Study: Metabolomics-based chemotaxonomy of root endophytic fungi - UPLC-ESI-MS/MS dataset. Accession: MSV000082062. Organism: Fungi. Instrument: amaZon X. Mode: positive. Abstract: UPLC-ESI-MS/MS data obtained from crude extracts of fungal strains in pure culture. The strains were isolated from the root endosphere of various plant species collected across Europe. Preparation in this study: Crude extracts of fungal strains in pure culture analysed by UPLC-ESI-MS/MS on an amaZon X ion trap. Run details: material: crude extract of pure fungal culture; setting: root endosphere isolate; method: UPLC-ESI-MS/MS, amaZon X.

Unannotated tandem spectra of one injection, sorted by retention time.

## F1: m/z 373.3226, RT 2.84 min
225.1682, 130
246.0470, 101
265.0866, 188
327.1556, 564
328.1965, 113
345.1806, 447
346.1107, 114
355.1449, 454
356.1214, 146
357.1495, 1000

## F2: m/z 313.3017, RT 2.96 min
133.0812, 760
145.0251, 863
177.0078, 644
188.0115, 1000
207.0901, 667
251.0566, 533
257.2292, 709
276.2349, 448
293.2612, 414
295.0745, 562

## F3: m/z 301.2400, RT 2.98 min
245.0359, 166
258.1354, 44
259.0050, 1000
260.0059, 108
273.0487, 848
274.0170, 64
281.0754, 47
281.8823, 40
282.0895, 46
283.0683, 480

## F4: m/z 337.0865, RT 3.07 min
257.0236, 51
259.0095, 97
273.0777, 702
274.0239, 111
291.0488, 564
292.0052, 70
301.0215, 1000
301.9758, 200
319.0115, 354
320.0125, 47

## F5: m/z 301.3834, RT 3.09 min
230.9704, 125
245.0201, 138
251.1664, 36
255.0396, 56
259.0105, 803
259.9969, 101
273.0216, 1000
274.0281, 111
283.0126, 449
283.9879, 133

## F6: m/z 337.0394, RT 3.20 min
257.0530, 46
259.0057, 104
263.0173, 43
273.0328, 649
274.0216, 100
291.0269, 469
301.0144, 1000
302.0001, 165
319.0151, 341
319.9680, 49

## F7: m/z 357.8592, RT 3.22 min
133.0817, 1000
145.0704, 616
177.1234, 236
189.0521, 348
195.0862, 278
207.0512, 422
251.0920, 600
269.0692, 560
313.1422, 532
339.0828, 403

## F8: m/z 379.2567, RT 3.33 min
159.1055, 75
268.0661, 82
299.9406, 159
332.0114, 111
340.9890, 1000
342.0036, 762
359.0011, 252
359.9240, 129
360.1851, 125
361.0964, 109

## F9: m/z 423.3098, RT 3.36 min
242.0220, 280
283.2091, 287
347.1985, 354
379.1462, 911
380.1545, 361
381.1780, 382
404.1085, 850
405.0758, 1000
405.3934, 390
406.0407, 756

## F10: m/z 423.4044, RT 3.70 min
335.0712, 661
361.0679, 347
374.0530, 258
377.1786, 271
379.1416, 1000
379.9953, 298
404.1410, 426
405.0554, 524
405.8721, 536
406.9539, 236

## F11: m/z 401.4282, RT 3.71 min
133.0668, 1000
145.0374, 652
177.0434, 489
189.0276, 478
195.0579, 349
207.0589, 242
251.1027, 497
295.1034, 460
313.0939, 541
357.1700, 479

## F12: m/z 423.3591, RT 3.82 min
167.0218, 148
229.0220, 134
259.0905, 140
342.9875, 442
361.1278, 496
379.1739, 1000
380.1010, 419
404.0221, 140
406.2040, 570
407.1521, 244

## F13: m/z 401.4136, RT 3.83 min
133.0660, 1000
145.0528, 467
177.0546, 471
189.0440, 362
195.0931, 326
207.0886, 319
251.0731, 423
295.1574, 273
313.1107, 622
357.1540, 614

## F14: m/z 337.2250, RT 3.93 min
258.9702, 72
263.0170, 58
273.0410, 739
274.0233, 160
291.0498, 451
292.0559, 62
301.0269, 1000
301.9997, 181
319.0445, 379
320.0161, 54

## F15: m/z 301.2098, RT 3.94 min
245.0433, 140
253.9908, 14
255.0889, 74
259.0293, 983
259.9909, 147
270.9753, 18
273.0584, 1000
274.0596, 180
282.9601, 284
283.9740, 16

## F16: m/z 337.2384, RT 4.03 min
257.0264, 51
259.0351, 103
273.0358, 718
274.0382, 122
291.0550, 514
292.0333, 82
301.0200, 1000
302.0224, 177
319.0065, 416
320.0373, 76

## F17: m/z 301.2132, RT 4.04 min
151.0956, 26
245.0383, 101
255.0362, 58
256.0765, 25
258.9618, 965
259.9989, 78
273.0434, 1000
274.0354, 117
283.0280, 419
284.0491, 54

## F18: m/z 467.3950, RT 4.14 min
264.0530, 434
299.0378, 999
317.0926, 1000
385.0843, 423
423.1699, 831
425.0734, 536
426.9449, 616
432.9915, 979
437.0228, 522
450.2094, 705

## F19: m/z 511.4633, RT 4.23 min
273.0847, 290
361.2327, 119
380.0849, 197
405.3897, 137
406.1158, 104
449.0686, 248
467.1535, 1000
467.3173, 183
468.1681, 236
493.1316, 401

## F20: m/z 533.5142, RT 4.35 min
189.0641, 285
195.0540, 283
215.0179, 500
283.1001, 288
339.1021, 370
383.1339, 288
401.1477, 312
427.1586, 404
445.2216, 681
489.2052, 1000

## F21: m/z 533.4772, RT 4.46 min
177.0675, 490
221.0436, 434
239.0588, 845
283.0513, 652
295.0643, 912
339.1564, 1000
383.0991, 876
427.1628, 578
445.2081, 720
489.0888, 474

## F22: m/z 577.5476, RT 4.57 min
177.0543, 800
188.8463, 425
239.1079, 520
295.1318, 551
327.1557, 610
339.1646, 408
445.2005, 447
471.1413, 390
489.2122, 729
533.2736, 1000

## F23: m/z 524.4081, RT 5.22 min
363.1494, 155
484.1826, 166
484.6964, 97
487.3389, 57
488.2231, 209
489.2537, 61
505.2412, 142
506.2460, 1000
507.2122, 385
508.2062, 208

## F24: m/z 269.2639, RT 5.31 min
141.0679, 459
165.0625, 133
175.0472, 84
207.0628, 497
209.1034, 521
219.0660, 163
225.0711, 341
233.0538, 367
251.0819, 1000
252.0591, 93

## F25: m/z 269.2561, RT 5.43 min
141.0464, 368
165.0741, 217
207.0723, 555
209.0717, 623
210.1213, 79
219.0420, 207
225.0590, 304
233.0645, 260
251.0976, 1000
252.0646, 122

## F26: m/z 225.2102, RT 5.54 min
113.0481, 380
137.0062, 315
147.0693, 289
165.0169, 612
175.0446, 195
179.0631, 497
181.0169, 454
191.0581, 192
205.0316, 646
207.0687, 1000

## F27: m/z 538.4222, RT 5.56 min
502.2525, 195
503.1858, 76
520.2551, 1000
521.2322, 344
522.2378, 63

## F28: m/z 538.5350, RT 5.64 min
337.1313, 19
463.1382, 14
465.1380, 15
502.2344, 145
503.2251, 54
504.0837, 16
519.0948, 18
520.2394, 1000
521.2331, 296
522.2479, 83

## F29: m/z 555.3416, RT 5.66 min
200.9155, 299
218.9020, 721
511.2491, 1000
518.0673, 296
519.0756, 464
535.8600, 401
536.1820, 624
537.0829, 427
538.1539, 671
539.0031, 418

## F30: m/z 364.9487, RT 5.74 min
189.1552, 103
293.1478, 33
311.1285, 119
327.1965, 72
329.1933, 619
330.1966, 96
345.1831, 112
346.1533, 31
347.1550, 1000
348.1571, 88

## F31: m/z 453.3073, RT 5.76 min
323.0328, 15
375.0940, 46
376.0842, 23
417.0488, 1000
418.0594, 309
419.0431, 30
435.0451, 234
436.0341, 67
437.0222, 24

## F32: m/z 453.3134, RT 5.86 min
364.0129, 154
375.0029, 80
417.0425, 1000
418.0882, 209
419.0238, 68
434.0074, 54
435.1818, 323
436.0429, 75
437.0361, 103
443.2039, 45

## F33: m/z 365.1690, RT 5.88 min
187.2146, 70
273.1292, 50
275.1704, 108
301.2010, 82
311.1429, 142
327.1626, 74
329.1544, 427
345.1899, 180
347.1616, 1000
348.2177, 58

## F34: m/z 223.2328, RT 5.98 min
110.9520, 36
145.0297, 61
160.8969, 37
177.0658, 47
178.9891, 57
181.0603, 1000
193.1318, 46
203.0979, 149
205.0116, 142
206.0529, 53

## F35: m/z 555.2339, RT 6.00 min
326.0475, 332
445.1407, 259
511.2444, 312
519.0334, 758
520.0840, 436
521.1078, 262
535.1584, 812
536.2462, 1000
537.0749, 907
538.0530, 567

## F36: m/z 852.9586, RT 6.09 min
366.2149, 25
380.3264, 39
398.3010, 146
399.3029, 77
560.3832, 33
561.4041, 18
704.3344, 17
706.4091, 1000
707.4448, 485
708.4262, 101

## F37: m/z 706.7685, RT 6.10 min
366.3179, 22
380.3151, 63
398.3360, 556
399.3103, 135
560.3386, 1000
561.3180, 489
562.2754, 38
562.4562, 25
563.3337, 20
577.9907, 19

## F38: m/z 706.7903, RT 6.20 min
365.1983, 23
380.2825, 112
381.2961, 27
398.2990, 503
399.3215, 128
520.8657, 18
549.5288, 20
560.3270, 1000
561.3014, 370
562.2675, 53

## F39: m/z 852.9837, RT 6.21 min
380.3154, 31
398.2896, 204
399.2938, 40
560.3726, 23
706.4234, 1000
707.3986, 441
708.3589, 75
708.5445, 28
833.1657, 23
850.4813, 44

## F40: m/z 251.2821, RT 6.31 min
139.0220, 1000
167.0197, 166
168.0223, 156
173.0715, 257
174.0943, 121
177.1161, 120
201.0647, 124
205.0935, 754
209.0722, 175
233.0507, 901

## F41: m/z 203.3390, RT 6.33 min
131.0312, 21
145.1451, 191
157.0659, 1000
159.1470, 570
183.0085, 653

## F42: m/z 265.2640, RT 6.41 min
138.9854, 101
175.0926, 19
176.1043, 22
177.0217, 64
191.1231, 55
203.0830, 1000
204.0426, 87
219.0205, 23
247.0245, 896
248.0645, 86

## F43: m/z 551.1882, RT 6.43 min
195.0219, 54
239.1296, 32
287.0918, 1000
288.0623, 156
395.1157, 32
445.1474, 36
517.1155, 34
533.2141, 541
534.0815, 106
534.3110, 42

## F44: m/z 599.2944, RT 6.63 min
331.0980, 333
434.0488, 927
435.1569, 331
555.1786, 1000
563.0650, 330
580.1671, 513
581.0547, 817
581.2759, 346
582.0786, 555
583.0422, 385

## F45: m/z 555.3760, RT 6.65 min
295.0057, 204
511.2137, 361
519.0718, 639
520.1729, 197
521.2123, 148
535.2256, 162
536.1757, 363
537.1037, 1000
538.1574, 541
539.0554, 190

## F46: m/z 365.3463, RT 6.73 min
187.1710, 21
189.1304, 31
221.0783, 21
249.1114, 19
293.2007, 21
311.1870, 71
329.1964, 452
330.2038, 100
347.1726, 1000
348.1484, 180

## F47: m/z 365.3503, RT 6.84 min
189.1558, 34
249.0927, 33
293.1482, 46
311.1890, 159
312.2259, 37
329.1778, 544
330.1511, 109
345.1096, 53
347.1552, 1000
348.1606, 171

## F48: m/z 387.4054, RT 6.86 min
163.0230, 73
229.1131, 519
247.1031, 1000
248.1170, 140
341.0851, 73
345.1623, 58
351.2112, 48
369.1545, 429
370.1575, 94
377.7398, 60

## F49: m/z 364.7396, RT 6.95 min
233.0967, 233
247.1629, 112
297.1535, 102
299.1875, 103
311.2001, 153
315.1382, 156
327.1621, 327
329.1733, 1000
345.1696, 586
347.1797, 826

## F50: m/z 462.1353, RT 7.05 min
165.0264, 573
166.0416, 81
179.0608, 1000
180.0515, 92
280.0615, 376
280.9931, 29
298.0936, 24
342.6513, 28
343.0144, 125
445.1939, 46

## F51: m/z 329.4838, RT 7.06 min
187.1158, 191
189.1064, 113
201.1162, 117
203.1693, 118
217.1370, 107
283.2075, 151
287.1254, 126
293.1530, 341
301.1796, 327
311.1808, 1000

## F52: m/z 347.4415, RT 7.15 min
189.1395, 88
203.0482, 367
205.1195, 103
217.1071, 87
221.1253, 82
283.1034, 248
301.1494, 294
311.1739, 203
329.1721, 1000
330.1956, 209

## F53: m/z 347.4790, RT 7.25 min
175.0945, 59
203.0419, 185
233.0939, 54
273.0998, 58
283.1912, 94
293.1685, 56
301.1792, 180
311.1801, 201
329.1607, 1000
330.1811, 99

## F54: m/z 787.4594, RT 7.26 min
405.1832, 1000
406.1575, 264
687.1885, 390
705.1852, 584
706.1810, 626
707.2001, 857
708.1804, 388
749.1743, 305
767.1956, 620
768.2629, 355

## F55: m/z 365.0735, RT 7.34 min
203.0499, 254
241.1446, 111
285.0333, 1000
286.0440, 183
301.1860, 194
311.1561, 123
329.1777, 650
330.1443, 145
337.2058, 336
347.1577, 816

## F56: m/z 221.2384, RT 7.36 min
123.0924, 209
133.1042, 55
137.0953, 192
147.0940, 527
157.0312, 52
161.0768, 87
165.0551, 1000
175.0954, 346
183.0730, 664
203.0746, 204

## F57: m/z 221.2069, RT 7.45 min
109.0680, 65
123.0514, 191
137.0673, 158
147.1046, 220
157.1126, 51
165.0705, 1000
175.0624, 164
183.0324, 726
185.1112, 126
203.1062, 163

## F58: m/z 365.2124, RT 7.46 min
203.0603, 690
285.0419, 746
317.1472, 375
327.1286, 166
328.1676, 400
329.1537, 863
337.2112, 129
345.1738, 460
346.2408, 184
347.1606, 1000

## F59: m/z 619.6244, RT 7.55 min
317.0494, 55
545.0851, 43
555.0618, 246
556.0621, 93
565.0504, 54
583.0553, 1000
584.0238, 344
585.0466, 78
586.0529, 94
601.0441, 211

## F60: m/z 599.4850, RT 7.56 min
327.0286, 204
343.0425, 208
361.0426, 231
393.0791, 206
537.0950, 291
563.1361, 212
565.0684, 734
581.0865, 927
582.0802, 279
583.0466, 1000

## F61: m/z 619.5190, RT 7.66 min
541.0129, 65
545.0967, 77
555.0648, 214
556.0623, 94
565.0244, 75
583.0577, 1000
584.0292, 349
585.0587, 73
601.0464, 247
602.0298, 64

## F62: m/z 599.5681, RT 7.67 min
449.1693, 238
509.1471, 329
555.0844, 711
555.2309, 350
556.2500, 289
563.1507, 492
564.9673, 513
581.2435, 910
582.1594, 328
583.0826, 1000

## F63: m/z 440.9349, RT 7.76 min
281.1112, 235
291.1282, 413
317.1907, 258
387.2584, 400
403.2270, 279
405.2439, 991
406.2733, 267
421.2361, 1000
422.2942, 232
423.2697, 977

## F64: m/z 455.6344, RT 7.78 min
247.0900, 178
281.1493, 139
371.1491, 190
409.2612, 193
419.2151, 324
421.2212, 178
436.2130, 168
437.2253, 1000
438.2886, 255
439.2337, 447

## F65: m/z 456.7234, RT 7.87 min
281.1494, 123
395.1937, 109
403.2300, 263
419.2395, 148
421.2515, 648
422.2155, 121
437.2148, 875
438.2736, 351
439.2258, 1000
440.2273, 259

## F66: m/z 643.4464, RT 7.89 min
464.2506, 1000
465.2161, 391
471.1253, 278
599.3025, 436
600.2440, 390
607.1766, 264
623.2684, 695
624.2220, 726
625.3259, 385
626.2054, 276

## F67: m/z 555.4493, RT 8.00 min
235.1364, 109
245.0348, 182
259.0612, 1000
277.0526, 216
360.0779, 265
511.2968, 307
527.0381, 127
536.1436, 168
537.1287, 360
539.0468, 322

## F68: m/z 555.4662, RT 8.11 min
259.0289, 1000
270.9924, 219
281.9929, 211
299.0319, 282
511.2868, 528
518.0981, 247
536.0812, 219
536.4508, 190
537.0790, 240
538.2297, 304

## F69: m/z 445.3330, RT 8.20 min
181.0288, 186
313.1993, 171
315.1353, 120
329.1421, 598
330.1631, 118
343.1114, 117
385.2316, 176
409.2508, 454
427.2542, 1000
428.2376, 240

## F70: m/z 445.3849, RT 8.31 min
219.0257, 84
315.1960, 68
329.1472, 233
383.2076, 73
408.2079, 78
409.1977, 388
425.2873, 83
426.2377, 115
427.1873, 1000
428.2346, 307

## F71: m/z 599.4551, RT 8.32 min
348.0619, 1000
349.0215, 318
357.0215, 374
363.2621, 643
493.2369, 373
555.2697, 945
563.1442, 548
580.2506, 458
581.0976, 936
582.1708, 409

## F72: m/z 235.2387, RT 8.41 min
147.1268, 163
157.0755, 152
159.0957, 790
175.0925, 351
176.0960, 405
189.1040, 648
191.0965, 1000
203.0532, 588
207.0941, 212
217.0524, 232

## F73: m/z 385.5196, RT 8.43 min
163.1440, 129
175.0906, 135
215.1014, 221
291.1404, 135
337.2139, 151
339.2267, 207
349.2284, 558
350.1427, 128
367.2001, 1000
368.1938, 208

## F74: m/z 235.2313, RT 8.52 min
157.0868, 211
159.1134, 683
175.1104, 395
176.1230, 247
185.0839, 259
189.1073, 625
191.0859, 1000
203.0381, 451
207.0583, 272
217.0849, 240

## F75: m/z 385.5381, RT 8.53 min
203.1463, 145
215.1143, 118
219.0404, 170
227.1191, 165
285.0129, 111
339.1681, 192
349.1472, 402
366.1083, 168
367.1753, 1000
368.1513, 210

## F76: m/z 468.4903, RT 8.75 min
203.0119, 38
235.0996, 1000
299.1156, 40
399.0998, 45
423.1635, 62
449.0686, 47
449.2850, 51
450.2317, 76
451.1872, 118
452.2422, 35

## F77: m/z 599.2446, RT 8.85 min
433.1306, 420
467.3073, 383
511.2012, 367
555.1868, 1000
556.1935, 447
563.2062, 376
579.1797, 605
580.1489, 736
581.2122, 778
582.1932, 485

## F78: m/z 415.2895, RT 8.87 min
119.0944, 1000
120.0301, 82
127.0093, 44
133.0339, 150
247.0105, 68
259.0485, 41
277.0305, 108
278.1025, 37
295.0559, 286
397.1929, 198

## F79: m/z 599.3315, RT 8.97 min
301.0209, 257
511.2555, 352
537.1942, 322
553.2058, 230
555.2279, 1000
563.1315, 246
580.3322, 605
581.1130, 735
582.2068, 370
583.1587, 244

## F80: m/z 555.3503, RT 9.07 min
189.9884, 318
245.0234, 234
272.0465, 1000
493.2125, 202
495.2777, 169
511.1990, 547
512.3177, 213
536.2222, 272
537.1703, 442
538.2480, 489

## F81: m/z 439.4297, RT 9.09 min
227.1031, 86
283.1257, 123
285.1505, 190
311.1414, 91
381.1906, 115
393.2009, 157
403.2257, 175
421.2131, 1000
422.2581, 199
423.2562, 67

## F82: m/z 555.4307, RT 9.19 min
319.3342, 345
423.1592, 276
497.0580, 151
511.2403, 1000
519.1941, 205
525.0151, 171
535.2948, 296
536.1892, 286
537.1531, 391
539.3304, 181

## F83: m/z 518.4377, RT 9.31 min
184.0292, 585
457.2260, 149
458.2298, 58
465.2892, 97
483.2523, 188
498.3666, 59
499.2289, 247
500.2735, 868
501.2393, 1000
502.2287, 96

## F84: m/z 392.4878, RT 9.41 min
114.1080, 32
142.0648, 145
224.1589, 50
301.1935, 72
303.2750, 42
304.2297, 83
305.1859, 41
346.2412, 78
374.2371, 1000
375.2222, 233

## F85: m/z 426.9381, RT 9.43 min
201.0775, 44
349.2113, 413
350.2448, 74
367.2248, 1000
368.2026, 216
385.2200, 75
389.2157, 168
390.3103, 69
407.2602, 119
409.2188, 196

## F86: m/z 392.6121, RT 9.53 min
142.0234, 136
224.2105, 48
261.1841, 51
301.1696, 75
304.1683, 55
305.2467, 52
346.2191, 76
374.2357, 1000
375.1989, 174
376.2588, 489

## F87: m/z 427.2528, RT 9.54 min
225.0386, 598
227.1386, 283
243.0557, 317
245.0923, 448
349.2167, 172
367.2055, 462
391.2531, 219
407.2583, 385
409.2453, 1000
410.2569, 142

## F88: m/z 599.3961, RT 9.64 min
251.0887, 224
511.2108, 241
537.0303, 270
537.3265, 179
555.2670, 1000
556.3239, 304
579.3627, 325
580.2125, 625
581.3185, 278
582.3251, 254

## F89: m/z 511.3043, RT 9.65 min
337.1911, 235
370.1187, 198
449.1649, 374
467.2548, 1000
491.2066, 328
492.3932, 311
493.1670, 805
494.2007, 204
495.2180, 521
509.1793, 210

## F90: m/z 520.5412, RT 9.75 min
184.0359, 1000
185.0463, 59
502.2933, 845
503.2977, 248
504.2995, 24

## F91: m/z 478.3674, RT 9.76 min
163.0221, 12
263.1855, 13
337.2485, 1000
338.2489, 216
339.3436, 32
356.2134, 15
435.1160, 13
459.1175, 23
460.2335, 122
461.2628, 12

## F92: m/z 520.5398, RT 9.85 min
184.0294, 1000
185.0633, 77
315.1696, 56
347.1609, 16
365.0965, 56
483.2632, 17
501.2654, 33
502.2961, 893
503.2539, 271
504.2700, 56

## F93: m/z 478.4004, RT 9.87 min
263.1818, 23
337.2810, 1000
338.2800, 244
417.2335, 19
418.2492, 20
431.3033, 18
458.2422, 40
459.3106, 116
460.2375, 947
461.1981, 216

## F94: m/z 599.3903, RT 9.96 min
371.1816, 152
423.1587, 217
459.1883, 149
511.2628, 213
555.2172, 1000
579.2249, 323
580.2587, 215
581.2461, 454
582.4137, 214
583.1912, 167

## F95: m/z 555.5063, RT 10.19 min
277.1517, 226
423.1613, 346
493.1750, 358
511.2227, 626
512.1563, 515
533.1978, 236
537.2977, 1000
538.1912, 610
539.1011, 290
539.4075, 256

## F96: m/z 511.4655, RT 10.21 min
369.1565, 875
376.2378, 450
377.2421, 1000
387.1566, 720
423.2997, 263
449.1609, 362
465.2104, 341
467.2059, 830
491.2685, 353
492.2860, 262

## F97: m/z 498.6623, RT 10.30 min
236.1136, 100
237.1391, 11
436.3236, 12
480.3486, 1000
481.3622, 304
482.3890, 38

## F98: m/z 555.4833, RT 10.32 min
269.1102, 420
449.0554, 398
493.2873, 642
497.1285, 604
499.1720, 405
510.1165, 674
511.1364, 889
512.1633, 1000
519.2416, 509
537.2235, 661

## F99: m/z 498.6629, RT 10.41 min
236.1367, 115
237.1650, 12
480.3541, 1000
481.3260, 315
482.3526, 63

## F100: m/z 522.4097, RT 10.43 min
184.0537, 1000
185.1498, 66
339.2451, 16
499.3030, 10
504.3086, 823
505.3237, 250
506.2498, 25

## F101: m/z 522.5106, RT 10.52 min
184.0537, 1000
185.0299, 70
301.1044, 41
315.1102, 33
433.1732, 25
445.2094, 23
503.2000, 47
503.4631, 25
504.3268, 885
505.2834, 303

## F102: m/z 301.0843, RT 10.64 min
183.0163, 115
218.9508, 151
244.9983, 146
264.2656, 125
265.1805, 112
266.2065, 169
270.2094, 788
271.1116, 254
282.2269, 1000
283.1783, 294

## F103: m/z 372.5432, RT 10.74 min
116.1133, 599
117.0710, 78
254.2211, 60
265.3088, 66
282.2787, 705
282.8099, 55
300.2440, 1000
301.2811, 206
336.3735, 67
354.3210, 300

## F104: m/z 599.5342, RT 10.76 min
423.2194, 353
436.3280, 289
449.3138, 392
450.1303, 262
511.2597, 276
513.2873, 432
555.2777, 958
556.3838, 310
580.2676, 260
581.3251, 1000

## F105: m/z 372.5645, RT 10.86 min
116.1498, 705
117.0309, 115
268.2610, 241
282.2988, 305
283.2137, 551
300.2554, 1000
301.2751, 170
310.3156, 189
353.2542, 349
354.3010, 502

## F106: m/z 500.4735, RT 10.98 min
236.1257, 104
237.1341, 17
482.3937, 1000
483.3449, 371
484.3899, 62
485.2479, 14

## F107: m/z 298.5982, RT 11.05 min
121.1158, 243
186.0220, 160
237.2405, 164
238.2407, 168
252.1469, 154
253.1157, 154
278.8069, 249
279.2188, 1000
281.1257, 111
282.1469, 200

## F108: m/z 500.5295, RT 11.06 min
236.0967, 69
343.2297, 13
359.1857, 79
421.2559, 18
441.3291, 17
481.3837, 102
482.3506, 1000
483.3676, 351
484.3691, 51
485.2910, 202

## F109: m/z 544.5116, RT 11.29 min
173.1275, 52
175.0443, 85
269.0980, 52
375.2879, 62
377.2948, 1000
378.3119, 254
393.2902, 185
394.2413, 41
411.2574, 141
412.3214, 37

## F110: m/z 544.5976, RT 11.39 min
173.1164, 56
175.1079, 104
251.0577, 66
269.1230, 74
311.2196, 62
377.2697, 1000
378.2824, 235
393.2597, 218
411.2909, 178
526.2949, 68

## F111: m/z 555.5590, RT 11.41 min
405.1211, 261
493.2403, 311
511.2531, 874
512.2057, 192
536.2209, 202
538.3663, 416
539.0226, 403
539.3693, 1000
540.4082, 252
546.0905, 189

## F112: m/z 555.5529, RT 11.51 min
300.0425, 390
423.1563, 283
440.4228, 240
510.0496, 265
511.1649, 785
521.2097, 250
536.1885, 331
537.2792, 468
538.3364, 1000
539.2303, 921

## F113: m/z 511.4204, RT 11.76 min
327.1565, 585
328.1352, 171
355.1879, 1000
377.2585, 427
423.1709, 179
465.2651, 149
467.1880, 385
476.9557, 160
493.0621, 417
494.0573, 144

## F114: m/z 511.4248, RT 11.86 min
212.9695, 300
327.1478, 676
355.1306, 676
377.2877, 820
445.0385, 346
467.2161, 1000
492.2246, 629
493.1544, 879
493.4261, 413
494.3739, 347

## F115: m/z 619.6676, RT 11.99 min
267.0122, 443
437.2038, 678
531.3030, 500
575.3857, 607
580.1140, 464
600.1465, 1000
601.3195, 872
602.1530, 540
602.5258, 548
603.3503, 454

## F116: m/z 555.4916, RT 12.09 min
283.2024, 276
299.0270, 277
327.2139, 280
379.1387, 354
493.2950, 317
509.3344, 581
511.1996, 1000
512.2213, 426
520.2943, 354
536.3081, 578

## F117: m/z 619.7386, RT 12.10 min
332.0945, 1000
377.2485, 420
499.3734, 560
559.8861, 313
560.3715, 456
582.2820, 517
600.2256, 404
601.2666, 987
602.4462, 458
603.3252, 583

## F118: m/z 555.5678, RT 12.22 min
272.0726, 192
429.5231, 249
467.2994, 196
493.1724, 194
494.2394, 370
511.2098, 1000
512.2137, 284
535.2085, 210
537.1312, 433
538.3672, 835
